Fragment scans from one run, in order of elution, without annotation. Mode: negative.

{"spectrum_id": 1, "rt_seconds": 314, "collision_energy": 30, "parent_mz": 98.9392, "msms": [[98.939, 999], [71.014, 25], [55.019, 20]]}

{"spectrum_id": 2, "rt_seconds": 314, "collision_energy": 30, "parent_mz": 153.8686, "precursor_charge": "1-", "msms": [[153.869, 999], [82.030, 10], [82.114, 6]]}

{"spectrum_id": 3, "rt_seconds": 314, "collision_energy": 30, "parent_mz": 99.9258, "msms": [[99.926, 999], [83.931, 15], [49.972, 6]]}

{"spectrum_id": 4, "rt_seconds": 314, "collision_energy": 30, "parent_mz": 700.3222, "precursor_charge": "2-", "msms": [[700.322, 999], [654.605, 250], [281.249, 42], [444.085, 19], [410.363, 19], [956.540, 18], [279.233, 17], [152.996, 16], [171.190, 15], [352.007, 14]]}

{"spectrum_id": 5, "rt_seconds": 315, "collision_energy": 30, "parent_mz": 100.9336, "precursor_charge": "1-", "msms": [[100.934, 999], [99.926, 12], [101.024, 6]]}

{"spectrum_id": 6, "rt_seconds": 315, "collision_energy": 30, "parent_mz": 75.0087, "msms": [[75.009, 999], [72.993, 19], [47.014, 9]]}

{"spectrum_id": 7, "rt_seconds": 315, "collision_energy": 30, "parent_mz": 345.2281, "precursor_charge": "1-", "msms": [[208.826, 999], [307.751, 479], [166.876, 464], [257.138, 377], [148.919, 368], [291.199, 327], [194.097, 285], [165.835, 259]]}

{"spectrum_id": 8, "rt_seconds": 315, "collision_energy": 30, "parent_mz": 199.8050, "msms": [[199.805, 999], [162.839, 520], [164.836, 490], [99.926, 27], [156.103, 7]]}

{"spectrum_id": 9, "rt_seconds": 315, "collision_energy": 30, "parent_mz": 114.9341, "msms": [[114.934, 999], [97.931, 18], [99.926, 16]]}

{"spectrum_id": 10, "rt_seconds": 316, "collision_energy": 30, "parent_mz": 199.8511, "msms": [[162.839, 999], [164.836, 876], [199.851, 651], [99.926, 57], [156.103, 11]]}

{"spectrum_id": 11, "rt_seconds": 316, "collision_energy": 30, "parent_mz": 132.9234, "msms": [[115.921, 999], [132.923, 354], [100.934, 236], [116.920, 21]]}

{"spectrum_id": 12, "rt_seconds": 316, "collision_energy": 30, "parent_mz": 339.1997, "msms": [[339.200, 999], [199.851, 42], [146.938, 17], [238.835, 15], [200.851, 8], [102.949, 5]]}

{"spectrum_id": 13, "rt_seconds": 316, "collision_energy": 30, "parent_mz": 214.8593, "msms": [[214.859, 999], [197.857, 961], [116.929, 240], [114.934, 190], [59.014, 49], [197.880, 37], [198.857, 36], [94.077, 25]]}

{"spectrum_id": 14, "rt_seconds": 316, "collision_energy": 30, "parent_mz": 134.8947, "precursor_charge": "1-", "msms": [[134.895, 999], [117.918, 7]]}

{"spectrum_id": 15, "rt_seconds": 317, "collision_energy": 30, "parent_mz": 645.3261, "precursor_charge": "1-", "msms": [[645.326, 999], [171.006, 872], [152.996, 360], [553.278, 270], [78.959, 183], [378.268, 47], [96.970, 24], [571.289, 23], [379.269, 22], [554.281, 17], [255.234, 10], [223.001, 10], [315.049, 9], [172.011, 9]]}

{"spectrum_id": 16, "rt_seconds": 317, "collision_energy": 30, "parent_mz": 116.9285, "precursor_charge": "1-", "msms": [[116.928, 999], [99.926, 26], [73.029, 6]]}

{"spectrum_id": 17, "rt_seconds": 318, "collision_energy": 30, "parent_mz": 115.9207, "msms": [[115.921, 999], [99.926, 53]]}

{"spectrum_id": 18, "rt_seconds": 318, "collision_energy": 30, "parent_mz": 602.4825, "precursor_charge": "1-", "msms": [[602.482, 999], [66.944, 46], [255.233, 14], [347.229, 13], [350.237, 9], [269.251, 8], [226.938, 5]]}

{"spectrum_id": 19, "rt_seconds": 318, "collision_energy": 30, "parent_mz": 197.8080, "msms": [[197.808, 999], [162.839, 740], [160.842, 263]]}

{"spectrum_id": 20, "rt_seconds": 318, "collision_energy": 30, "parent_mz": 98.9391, "msms": [[98.939, 999], [55.019, 21], [71.014, 15]]}

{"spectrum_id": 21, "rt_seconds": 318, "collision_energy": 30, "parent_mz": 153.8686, "msms": [[153.869, 999], [68.015, 7], [91.018, 7]]}

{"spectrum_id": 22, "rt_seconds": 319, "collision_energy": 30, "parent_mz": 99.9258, "msms": [[99.926, 999], [83.931, 16]]}

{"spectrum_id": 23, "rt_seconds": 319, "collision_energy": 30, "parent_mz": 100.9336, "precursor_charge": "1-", "msms": [[100.934, 999], [99.926, 17]]}

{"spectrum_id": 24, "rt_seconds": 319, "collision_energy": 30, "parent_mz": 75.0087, "msms": [[75.009, 999], [72.993, 16], [47.014, 10]]}

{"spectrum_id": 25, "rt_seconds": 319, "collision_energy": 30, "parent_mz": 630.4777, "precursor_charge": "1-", "msms": [[364.252, 999], [630.485, 295], [365.256, 40], [613.297, 39], [378.269, 36], [171.006, 25], [138.980, 23], [152.996, 17], [113.024, 16], [85.029, 14], [78.959, 14], [553.277, 13], [70.054, 10], [75.009, 10]]}

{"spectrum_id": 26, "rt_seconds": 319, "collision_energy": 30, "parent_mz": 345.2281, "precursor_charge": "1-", "msms": [[208.826, 999], [148.919, 803], [116.928, 440], [88.892, 427], [341.780, 419], [279.799, 413], [266.956, 380]]}

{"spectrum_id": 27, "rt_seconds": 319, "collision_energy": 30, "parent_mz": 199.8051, "msms": [[199.805, 999], [162.839, 542], [164.836, 509], [99.926, 33], [156.103, 7]]}

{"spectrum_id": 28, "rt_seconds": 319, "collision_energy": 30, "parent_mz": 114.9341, "msms": [[114.934, 999], [97.931, 25], [99.926, 20]]}

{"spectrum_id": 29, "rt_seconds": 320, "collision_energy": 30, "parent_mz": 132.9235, "msms": [[115.921, 999], [132.923, 319], [100.934, 242], [116.921, 21]]}

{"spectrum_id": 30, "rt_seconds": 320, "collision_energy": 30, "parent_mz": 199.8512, "msms": [[162.839, 999], [164.836, 894], [199.851, 684], [99.926, 67]]}

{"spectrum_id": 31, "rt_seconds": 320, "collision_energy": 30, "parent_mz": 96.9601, "msms": [[96.960, 999], [78.959, 821], [72.886, 36]]}

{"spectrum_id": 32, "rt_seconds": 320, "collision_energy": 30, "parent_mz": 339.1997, "msms": [[339.200, 999], [199.851, 67], [146.939, 27], [238.837, 23], [304.758, 9], [200.851, 8], [208.826, 8], [236.205, 7]]}

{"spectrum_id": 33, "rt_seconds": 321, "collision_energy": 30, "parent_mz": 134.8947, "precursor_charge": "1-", "msms": [[134.895, 999], [134.868, 29], [134.922, 8], [135.031, 6], [134.048, 5], [134.916, 5]]}

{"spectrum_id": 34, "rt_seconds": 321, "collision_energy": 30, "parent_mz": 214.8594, "msms": [[214.859, 999], [197.857, 927], [59.014, 454], [116.929, 314], [114.934, 197], [115.987, 27], [110.901, 25], [63.931, 22]]}

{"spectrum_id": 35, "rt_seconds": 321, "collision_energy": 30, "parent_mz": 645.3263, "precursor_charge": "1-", "msms": [[645.326, 999], [171.006, 890], [152.996, 336], [553.279, 285], [78.959, 156], [378.269, 61], [96.970, 23], [379.270, 21], [571.287, 20], [554.283, 15]]}

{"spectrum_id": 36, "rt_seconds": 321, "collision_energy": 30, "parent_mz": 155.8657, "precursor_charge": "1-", "msms": [[155.866, 999], [41.998, 12], [132.961, 11]]}

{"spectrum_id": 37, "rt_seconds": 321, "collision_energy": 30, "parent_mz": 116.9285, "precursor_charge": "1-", "msms": [[116.929, 999], [99.926, 21]]}

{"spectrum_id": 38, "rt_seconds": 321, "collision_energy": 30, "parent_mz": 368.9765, "msms": [[168.990, 999], [218.987, 165], [218.800, 116], [118.993, 115], [310.749, 84], [174.863, 65], [176.860, 55], [116.928, 44], [308.749, 41], [348.925, 41], [154.838, 36]]}

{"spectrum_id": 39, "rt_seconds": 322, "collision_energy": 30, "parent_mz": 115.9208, "msms": [[115.921, 999], [99.926, 53]]}

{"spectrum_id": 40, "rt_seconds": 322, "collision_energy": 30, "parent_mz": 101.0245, "msms": [[100.934, 999], [99.926, 12], [101.025, 5]]}

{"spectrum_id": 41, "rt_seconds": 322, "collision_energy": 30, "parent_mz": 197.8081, "msms": [[197.808, 999], [162.839, 725], [160.842, 281]]}

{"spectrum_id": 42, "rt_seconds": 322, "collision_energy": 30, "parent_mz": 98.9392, "msms": [[98.939, 999], [55.019, 17], [71.014, 13]]}

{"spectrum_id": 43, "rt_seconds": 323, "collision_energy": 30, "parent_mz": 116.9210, "msms": [[99.926, 999]]}

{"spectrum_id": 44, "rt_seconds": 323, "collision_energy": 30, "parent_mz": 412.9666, "msms": [[168.990, 999], [199.851, 262], [116.929, 227], [208.826, 207], [226.953, 159], [118.993, 139], [364.304, 136], [170.131, 126]]}

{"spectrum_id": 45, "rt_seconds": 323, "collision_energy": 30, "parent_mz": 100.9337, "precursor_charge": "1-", "msms": [[100.934, 999], [99.926, 12]]}

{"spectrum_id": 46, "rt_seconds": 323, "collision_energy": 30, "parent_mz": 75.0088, "msms": [[75.009, 999], [72.993, 17], [47.014, 10]]}

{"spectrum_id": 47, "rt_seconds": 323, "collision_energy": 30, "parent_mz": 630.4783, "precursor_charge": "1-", "msms": [[364.253, 999], [630.485, 271], [365.256, 48], [613.297, 37], [138.981, 26], [378.269, 25], [171.007, 14], [70.054, 12], [553.280, 10]]}

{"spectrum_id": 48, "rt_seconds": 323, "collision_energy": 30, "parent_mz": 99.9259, "msms": [[99.926, 999], [83.931, 26]]}

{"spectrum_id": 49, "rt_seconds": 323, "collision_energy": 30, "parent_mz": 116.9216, "msms": [[99.926, 999]]}

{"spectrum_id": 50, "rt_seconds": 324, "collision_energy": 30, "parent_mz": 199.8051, "msms": [[199.805, 999], [162.839, 532], [164.836, 484], [99.926, 23]]}

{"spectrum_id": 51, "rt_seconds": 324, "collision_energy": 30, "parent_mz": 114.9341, "msms": [[114.934, 999], [97.931, 22], [99.926, 18]]}

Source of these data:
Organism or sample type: Lacticaseibacillus casei
Acquired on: Thermo Orbitrap Exploris 120
Sample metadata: material: bacterial cells; medium: MRS; time: 2 hours; dose: 1.5 mM; genotype: wild type; method: negative ion mode, reversed phase; treatment: hydrogen peroxide oxidative stress
Project: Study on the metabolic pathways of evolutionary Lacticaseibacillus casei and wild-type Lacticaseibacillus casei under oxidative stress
